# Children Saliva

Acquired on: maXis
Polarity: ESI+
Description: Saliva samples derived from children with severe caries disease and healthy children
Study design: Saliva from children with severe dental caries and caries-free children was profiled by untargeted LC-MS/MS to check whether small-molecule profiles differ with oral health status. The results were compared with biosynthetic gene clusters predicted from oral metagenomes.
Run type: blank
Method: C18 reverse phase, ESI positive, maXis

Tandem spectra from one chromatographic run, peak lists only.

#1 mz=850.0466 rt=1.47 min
#m/z (Th)	I
227.932	932
228.905	1136
248.914	1099
275.830	958
340.927	1035
456.017	1099
523.964	1162
675.979	3281
693.033	1111
808.005	10000
808.122	881
808.973	881
809.019	1674
850.054	7290

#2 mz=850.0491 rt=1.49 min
#m/z (Th)	I
185.100	1279
232.923	1127
236.963	1960
255.983	1196
265.141	1335
359.951	1002
381.987	1002
543.953	1697
564.961	1043
674.949	1182
675.988	4744
808.007	10000
809.050	974
850.056	2961

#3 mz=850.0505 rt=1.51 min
#m/z (Th)	I
299.904	1195
339.938	755
341.897	1257
355.035	868
360.943	1044
405.937	818
431.961	893
460.979	704
523.943	704
563.976	1220
807.994	10000
809.013	2693
809.081	918
850.054	2390

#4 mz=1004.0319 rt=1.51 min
#m/z (Th)	I
632.652	435
774.892	870
902.094	1031
909.009	607
943.987	10000
944.080	550
945.005	2062
946.025	401
965.382	1249

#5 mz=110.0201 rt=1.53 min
#m/z (Th)	I
87.003	10000
102.032	4221

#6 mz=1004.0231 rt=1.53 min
#m/z (Th)	I
83.022	1320
484.760	684
532.334	1531
742.970	717
761.662	814
808.567	537
847.642	1157
848.636	1400
943.995	10000
944.896	684
944.990	2394
945.042	1482
945.993	847
946.119	684

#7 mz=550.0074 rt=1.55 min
#m/z (Th)	I
161.039	2615
193.053	2615
227.922	1724
228.914	1938
257.959	1724
434.927	2031
446.126	2153
459.951	1877
462.354	2123
470.987	3293
526.987	10000
527.484	2307
537.996	2123
538.496	4768

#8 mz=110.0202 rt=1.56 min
#m/z (Th)	I
87.002	1271
89.507	4011
98.512	10000
110.019	2603

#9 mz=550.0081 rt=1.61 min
#m/z (Th)	I
115.965	5127
340.914	1571
405.279	2468
430.338	1827
433.470	3044
437.871	2788
441.998	1731
451.953	1923
493.211	1859
509.126	1956
526.993	10000
527.995	1956
528.508	1794
538.490	3750

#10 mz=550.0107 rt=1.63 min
#m/z (Th)	I
95.051	1698
115.958	2180
263.955	1237
327.941	1447
411.938	1237
433.926	1656
470.795	1279
510.100	1593
526.990	10000
527.495	2515
527.996	2915
538.501	3647
539.009	1300
539.505	1698

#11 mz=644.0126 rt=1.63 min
#m/z (Th)	I
522.879	4221
523.521	2891
544.815	3074
588.084	3853
595.387	2477
604.032	1973
628.236	3350
641.575	1835
644.014	10000

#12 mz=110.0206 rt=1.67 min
#m/z (Th)	I
82.994	3164
87.004	4258
88.046	1681
89.940	812
90.944	1261
96.011	2213
99.008	2213
99.085	616
110.020	10000

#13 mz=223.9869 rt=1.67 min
#m/z (Th)	I
97.967	1646
137.963	1272
138.968	1820
141.934	2693
141.955	10000
159.939	2145
159.967	3342
182.970	673
189.004	1497
194.081	1896
207.212	2593
208.026	1396

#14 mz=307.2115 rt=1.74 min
#m/z (Th)	I
97.969	2510
107.069	2817
120.958	2856
145.010	734
191.003	3784
258.044	2974
261.041	1699
279.995	2703
289.198	1892
307.209	10000

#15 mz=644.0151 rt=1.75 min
#m/z (Th)	I
352.947	1606
407.125	2590
485.774	2664
525.109	2627
533.089	803
538.719	1678
544.791	2335
575.610	2590
628.027	402
644.010	10000

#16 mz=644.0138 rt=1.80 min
#m/z (Th)	I
296.042	8155
330.820	1379
345.748	10000
346.211	6320
356.944	4940
514.061	7126
524.994	5515
563.915	7587

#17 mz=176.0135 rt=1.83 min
#m/z (Th)	I
106.990	2065
111.974	1641
116.975	2896
124.993	1525
128.937	1274
158.003	10000
158.961	3049
159.000	1506
173.044	1255
176.014	3843

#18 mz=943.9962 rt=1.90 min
#m/z (Th)	I
371.934	1749
405.015	1108
434.845	626
552.756	803
719.594	1060
778.690	674
779.899	963
791.029	818
856.036	754
889.303	1043
898.539	401
925.211	578
943.995	10000

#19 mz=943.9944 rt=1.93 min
#m/z (Th)	I
461.773	1069
524.587	673
647.278	1259
730.702	615
743.556	483
745.551	1610
749.354	981
791.741	629
796.253	615
807.969	1288
832.731	878
884.952	834
943.987	10000

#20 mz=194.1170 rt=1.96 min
#m/z (Th)	I
99.077	1193
133.931	1887
152.931	1714
171.993	1497
194.115	10000

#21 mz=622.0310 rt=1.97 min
#m/z (Th)	I
226.912	297
266.979	257
268.985	280
292.928	362
331.954	430
333.959	304
351.960	568
354.947	297
413.977	271
477.984	516
517.858	229
540.000	1071
546.048	255
622.029	10000

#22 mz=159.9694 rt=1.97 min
#m/z (Th)	I
97.968	8223
98.009	1455
105.942	1354
113.959	1168
114.974	1438
116.976	1354
135.941	1049
141.959	10000
142.038	1658
159.968	7954

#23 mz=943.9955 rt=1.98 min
#m/z (Th)	I
226.842	577
257.897	314
267.038	840
293.071	1079
309.147	1079
335.894	1004
436.944	502
509.956	1279
807.064	1066
807.852	402
833.768	665
873.152	1255
943.997	10000

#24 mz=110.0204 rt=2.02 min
#m/z (Th)	I
77.002	5483
77.997	5879
81.937	3948
82.994	4343
87.008	4736
91.116	2106
110.017	10000

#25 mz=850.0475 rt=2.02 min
#m/z (Th)	I
250.908	927
317.940	1512
369.961	1327
417.213	1526
451.924	942
504.005	1213
563.918	1241
596.629	1084
655.982	1127
676.981	1270
808.005	10000
809.014	1698
810.500	984
850.035	3594

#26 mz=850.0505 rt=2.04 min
#m/z (Th)	I
258.959	1309
297.952	1212
561.967	1454
564.435	1550
675.977	2747
693.057	1050
714.914	1050
737.098	1066
755.657	905
759.694	1002
807.998	10000
808.998	1713
812.946	953
850.043	3555

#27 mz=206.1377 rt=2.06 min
#m/z (Th)	I
102.053	1708
145.935	1781
170.113	1830
203.942	2561
206.135	10000

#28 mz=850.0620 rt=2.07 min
#m/z (Th)	I
226.104	896
229.135	1542
339.941	940
350.963	1101
359.988	940
370.980	1057
408.989	925
543.960	1792
636.068	1028
639.851	969
647.694	1101
808.005	10000
809.004	2291
850.071	2996

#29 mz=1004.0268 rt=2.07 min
#m/z (Th)	I
602.562	968
822.995	545
853.379	1044
908.482	651
918.876	938
921.520	999
923.647	484
943.992	10000
944.067	1316
944.995	4492
945.404	953
945.994	832
949.479	514
964.505	529

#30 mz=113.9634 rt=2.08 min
#m/z (Th)	I
83.931	1832
90.946	801
100.987	1263
113.965	10000

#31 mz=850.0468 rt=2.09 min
#m/z (Th)	I
228.905	887
236.975	673
307.923	755
335.036	1285
471.957	765
479.007	1000
583.975	765
588.055	673
675.982	602
707.900	623
807.997	10000
809.007	969
810.012	633
850.054	3245

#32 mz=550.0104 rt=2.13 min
#m/z (Th)	I
95.009	1044
115.957	1337
133.970	2935
229.921	2212
250.904	1121
286.853	1075
359.039	1029
453.440	1060
509.805	1245
515.496	1766
526.995	10000
527.491	1213
538.498	4746
539.001	2964

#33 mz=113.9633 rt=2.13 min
#m/z (Th)	I
113.965	10000
114.089	2742

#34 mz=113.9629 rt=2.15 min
#m/z (Th)	I
95.974	1094
113.963	10000

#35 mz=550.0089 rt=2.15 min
#m/z (Th)	I
115.961	7598
133.971	4976
243.949	2307
321.931	3364
383.947	2837
525.993	2428
526.993	10000
527.497	4302
527.989	3870
528.982	3389
536.982	2307
538.500	5552
538.993	3005
543.954	3269

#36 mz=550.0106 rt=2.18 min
#m/z (Th)	I
115.958	2184
228.125	1227
237.968	905
256.965	1111
267.013	969
267.901	1409
470.975	1835
518.128	1085
519.988	1254
526.993	10000
527.503	2532
528.001	982
528.484	1163
538.496	4768

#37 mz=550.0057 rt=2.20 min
#m/z (Th)	I
115.961	3013
119.952	907
133.979	1058
166.941	1209
247.930	1128
284.869	1024
505.999	826
520.962	1244
526.991	10000
527.486	2744
527.530	1372
527.988	942
538.486	1151
538.997	1105

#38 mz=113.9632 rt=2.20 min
#m/z (Th)	I
86.060	769
97.029	1127
113.962	10000

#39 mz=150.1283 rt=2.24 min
#m/z (Th)	I
88.012	6565
90.905	10000
91.056	8486
98.999	7572
119.091	7372
132.001	6565

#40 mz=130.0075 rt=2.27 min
#m/z (Th)	I
88.981	6043
113.081	7361
119.012	10000
126.972	8900
130.008	7691

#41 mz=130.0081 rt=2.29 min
#m/z (Th)	I
83.068	4133
86.008	7266
87.004	7866
88.979	4534
88.999	5864
90.006	5669
110.024	10000
113.966	3533
120.031	7598

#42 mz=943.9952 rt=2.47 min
#m/z (Th)	I
326.161	1052
559.626	954
564.903	912
611.222	912
706.249	659
713.906	687
717.071	968
781.868	1459
782.912	519
822.656	575
850.357	561
863.381	800
868.069	771
943.988	10000

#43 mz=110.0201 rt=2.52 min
#m/z (Th)	I
77.998	3745
86.944	269
87.004	4675
90.007	930
92.901	820
96.006	1273
97.027	1028
97.964	869
98.980	661
99.012	5571
100.851	367
110.021	10000

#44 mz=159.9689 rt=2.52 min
#m/z (Th)	I
97.968	3113
97.985	1236
113.966	3000
116.981	1252
117.936	2311
119.982	947
128.938	931
141.958	10000
153.942	1365
155.970	1108

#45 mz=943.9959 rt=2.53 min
#m/z (Th)	I
223.086	607
290.081	1366
538.004	911
572.845	714
629.239	926
637.577	546
645.453	895
737.019	501
765.673	531
788.516	1032
801.920	728
838.759	759
922.168	865
943.992	10000

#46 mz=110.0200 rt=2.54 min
#m/z (Th)	I
77.998	2137
82.997	1804
87.006	7236
89.008	1588
90.007	3511
90.946	1471
91.014	490
95.942	1804
96.009	3391
98.932	392
99.012	3843
100.943	1843
110.019	10000

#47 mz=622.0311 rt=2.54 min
#m/z (Th)	I
225.927	342
227.926	392
247.935	272
309.946	331
331.952	364
393.966	261
413.970	432
473.114	286
475.984	423
477.992	406
540.001	1294
541.007	311
558.023	454
622.031	10000

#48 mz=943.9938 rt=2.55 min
#m/z (Th)	I
333.830	1122
503.732	1311
643.981	316
678.814	900
737.943	1042
796.859	948
825.829	1343
837.191	1122
899.754	1390
943.998	10000

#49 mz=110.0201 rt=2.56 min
#m/z (Th)	I
83.996	1136
87.006	1394
89.010	1534
96.011	1499
99.012	4497
110.019	10000

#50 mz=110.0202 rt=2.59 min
#m/z (Th)	I
77.997	1549
82.997	1691
87.004	4949
87.101	704
90.922	825
96.008	5835
99.015	2615
103.138	483
110.021	10000

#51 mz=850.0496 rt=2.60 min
#m/z (Th)	I
175.986	1060
299.931	1724
424.787	1119
563.959	1193
564.970	1311
590.642	1060
593.026	928
675.974	3137
695.980	898
758.001	1016
759.150	1223
808.008	10000
809.003	2195
850.052	4109

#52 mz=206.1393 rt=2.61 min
#m/z (Th)	I
156.955	1073
175.120	867
186.954	925
188.124	765
206.137	10000

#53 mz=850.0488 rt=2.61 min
#m/z (Th)	I
277.923	1052
293.041	915
366.861	854
472.951	1189
495.847	1006
543.074	1631
566.027	869
602.911	945
635.643	854
675.993	2058
807.994	10000
808.049	2424
809.010	1753
848.210	1844

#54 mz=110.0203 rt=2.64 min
#m/z (Th)	I
77.995	1349
78.042	1326
82.974	1246
86.004	491
87.004	9019
90.949	537
95.009	1120
96.010	1611
97.001	1462
97.961	377
98.013	1326
99.015	3657
110.019	10000

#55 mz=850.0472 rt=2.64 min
#m/z (Th)	I
245.957	851
254.977	1289
257.953	876
267.960	1022
299.923	876
430.933	888
471.977	827
504.950	900
536.940	1241
543.949	1252
768.422	1168
808.010	10000
809.012	3201
850.058	2202

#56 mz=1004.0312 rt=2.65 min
#m/z (Th)	I
181.079	1234
340.900	1085
386.984	2000
415.029	1383
470.987	1298
500.870	1766
579.900	2085
871.056	1042
872.684	1085
921.979	1532
928.122	1404
943.907	1000
943.988	10000
944.999	2128

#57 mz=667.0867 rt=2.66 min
#m/z (Th)	I
184.004	884
248.908	506
288.933	747
289.941	691
351.965	602
359.185	498
393.802	538
413.972	514
476.005	851
484.839	530
539.993	683
558.013	1615
622.028	10000
623.033	1124

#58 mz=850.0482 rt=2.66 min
#m/z (Th)	I
228.130	1381
228.911	944
236.961	2324
248.916	1295
301.149	859
310.984	1267
344.946	1661
452.223	1450
655.908	859
677.988	859
762.516	1197
807.999	10000
809.022	986
850.050	3240

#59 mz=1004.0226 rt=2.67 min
#m/z (Th)	I
470.086	1053
599.888	1720
619.409	1807
789.994	1377
863.443	1248
910.582	1377
914.025	1118
922.002	1333
943.995	10000
945.015	4280
945.996	1420
949.608	1118
957.988	2129
979.427	1440

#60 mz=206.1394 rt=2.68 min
#m/z (Th)	I
76.078	1915
139.926	721
170.117	1493
187.954	782
188.124	731
206.141	10000

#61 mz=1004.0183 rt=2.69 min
#m/z (Th)	I
140.056	1611
226.107	1426
234.012	1240
384.742	1281
385.238	1798
432.003	889
505.966	785
552.810	764
674.073	868
784.917	558
924.504	1178
943.980	10000
944.996	4917
962.505	1632

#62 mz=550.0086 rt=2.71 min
#m/z (Th)	I
113.963	2549
133.967	886
155.985	971
236.961	1093
238.946	1044
351.953	1093
514.983	1019
519.512	934
523.641	1299
526.990	10000
527.495	4624
527.996	1104
538.496	3521
539.005	2318

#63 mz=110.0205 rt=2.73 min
#m/z (Th)	I
82.994	905
87.003	7368
90.006	2114
95.951	1223
99.014	2925
110.021	10000

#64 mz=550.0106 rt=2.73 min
#m/z (Th)	I
115.964	2069
250.911	1069
321.934	1236
340.935	1361
391.399	944
508.973	1014
518.016	1333
523.945	931
526.995	10000
527.488	1348
537.988	1528
538.500	4473
540.001	1597
550.012	1097

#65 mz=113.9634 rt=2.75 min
#m/z (Th)	I
113.025	1066
113.130	869
113.961	10000
114.056	1039
114.091	1302

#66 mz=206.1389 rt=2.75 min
#m/z (Th)	I
145.049	1843
170.111	1589
176.123	1547
186.961	2013
188.027	1229
206.142	10000

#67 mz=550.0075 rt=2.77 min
#m/z (Th)	I
186.153	1077
250.917	807
297.941	786
442.511	980
463.087	1033
467.249	775
508.987	818
526.992	10000
527.499	2542
528.985	1271
538.494	2024
538.999	840
543.875	872
550.008	872

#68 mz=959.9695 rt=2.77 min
#m/z (Th)	I
226.099	5982
227.888	10000
285.018	5099
434.943	5588
582.694	6668
585.928	5588
621.919	5099
661.858	5394
678.194	5394
739.066	6668
789.992	9409
814.068	6668
846.096	5982
853.326	6372

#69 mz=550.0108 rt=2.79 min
#m/z (Th)	I
109.100	981
115.959	3015
133.970	1039
133.987	1098
211.957	1145
311.178	946
482.994	970
489.816	1191
526.000	2196
526.996	10000
527.492	1414
527.983	993
538.492	2091
539.008	1086

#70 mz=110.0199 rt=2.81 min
#m/z (Th)	I
79.985	370
82.995	1726
87.004	8892
90.008	1818
96.011	1571
99.013	2805
99.942	1017
104.854	586
110.020	10000

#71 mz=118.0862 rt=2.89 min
#m/z (Th)	I
113.964	4971
118.086	10000

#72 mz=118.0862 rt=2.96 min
#m/z (Th)	I
117.934	1714
118.086	10000

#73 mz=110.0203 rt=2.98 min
#m/z (Th)	I
77.993	1436
82.994	1238
87.003	8516
87.080	470
88.023	1039
90.006	1522
95.004	978
96.010	2413
99.013	7500
110.021	10000

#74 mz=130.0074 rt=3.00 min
#m/z (Th)	I
88.981	660
113.962	1398
120.103	660
130.007	10000

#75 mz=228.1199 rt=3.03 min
#m/z (Th)	I
90.946	5699
118.963	5376
145.931	7742
146.023	1397
154.993	7848
163.939	7202
184.077	10000
186.951	6556
193.132	8281
204.961	2042

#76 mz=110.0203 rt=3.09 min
#m/z (Th)	I
77.998	1543
81.930	459
87.003	5127
89.010	1045
89.890	244
90.948	664
99.011	4258
110.019	10000

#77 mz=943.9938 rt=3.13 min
#m/z (Th)	I
385.933	1670
397.753	1185
404.117	1077
525.950	1203
533.867	1077
622.021	880
652.496	1041
657.731	862
674.371	1346
701.682	1670
754.922	1257
783.863	1059
841.178	1041
943.991	10000

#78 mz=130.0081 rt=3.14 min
#m/z (Th)	I
110.028	1342
130.008	10000

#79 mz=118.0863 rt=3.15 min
#m/z (Th)	I
91.045	1025
107.515	304
118.088	10000

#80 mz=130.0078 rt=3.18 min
#m/z (Th)	I
129.964	1777
130.009	10000
130.031	3013
130.157	2260

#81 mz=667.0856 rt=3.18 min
#m/z (Th)	I
173.928	674
227.919	1188
304.925	760
386.272	856
405.019	739
411.856	696
455.828	1103
475.977	900
540.998	760
616.409	995
619.778	921
621.976	685
622.025	10000
623.046	2805

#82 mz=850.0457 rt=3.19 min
#m/z (Th)	I
236.960	1120
307.973	1080
493.975	1172
606.872	1067
655.973	2213
657.207	1014
664.655	1278
675.984	1014
702.784	1199
768.443	1146
807.997	10000
809.020	2108
809.164	1251
850.044	3083

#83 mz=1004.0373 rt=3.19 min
#m/z (Th)	I
90.050	2559
107.966	1279
374.026	1362
529.716	1467
549.230	1237
610.836	1824
746.868	1257
750.709	1195
822.152	1321
926.134	1111
944.001	10000
944.999	4319
945.995	3123
958.986	1216

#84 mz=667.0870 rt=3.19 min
#m/z (Th)	I
212.931	787
227.920	646
228.912	1558
269.934	876
289.941	726
351.952	549
373.969	663
455.982	637
487.872	1044
517.980	1115
540.022	1009
558.025	549
622.024	10000
623.045	1549

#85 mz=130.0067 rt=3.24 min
#m/z (Th)	I
91.089	1649
96.964	1777
99.014	4155
107.949	1885
110.020	5098
111.083	1414
111.970	1584
113.964	1434
119.010	1477
124.966	1135
130.006	10000

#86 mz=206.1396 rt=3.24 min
#m/z (Th)	I
171.119	909
188.124	3333
206.136	10000

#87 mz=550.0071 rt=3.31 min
#m/z (Th)	I
115.956	3040
133.967	3064
223.164	1025
339.943	1070
342.938	1194
431.944	1182
508.978	1137
526.997	10000
527.502	4875
528.003	2218
538.503	5879
538.970	1137
539.011	2861
539.506	1476

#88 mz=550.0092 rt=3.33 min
#m/z (Th)	I
113.963	708
115.958	1918
133.967	724
495.959	782
504.058	757
509.485	774
526.999	10000
527.487	1711
527.977	872
528.018	716
538.494	2239
538.535	2098
539.514	708
550.002	765

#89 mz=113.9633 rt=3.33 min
#m/z (Th)	I
100.951	1117
113.963	10000

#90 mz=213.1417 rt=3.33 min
#m/z (Th)	I
90.903	741
111.039	741
115.916	338
130.121	504
131.928	511
131.972	381
149.935	424
166.085	331
172.954	612
176.076	424
195.126	1914
198.111	295
213.141	10000

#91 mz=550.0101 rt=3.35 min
#m/z (Th)	I
113.956	1315
115.959	3774
166.940	1202
211.951	1213
386.796	1078
466.401	1056
467.728	1068
470.985	1753
471.482	1146
509.004	1382
526.998	10000
527.492	3057
537.501	1202
538.496	4280
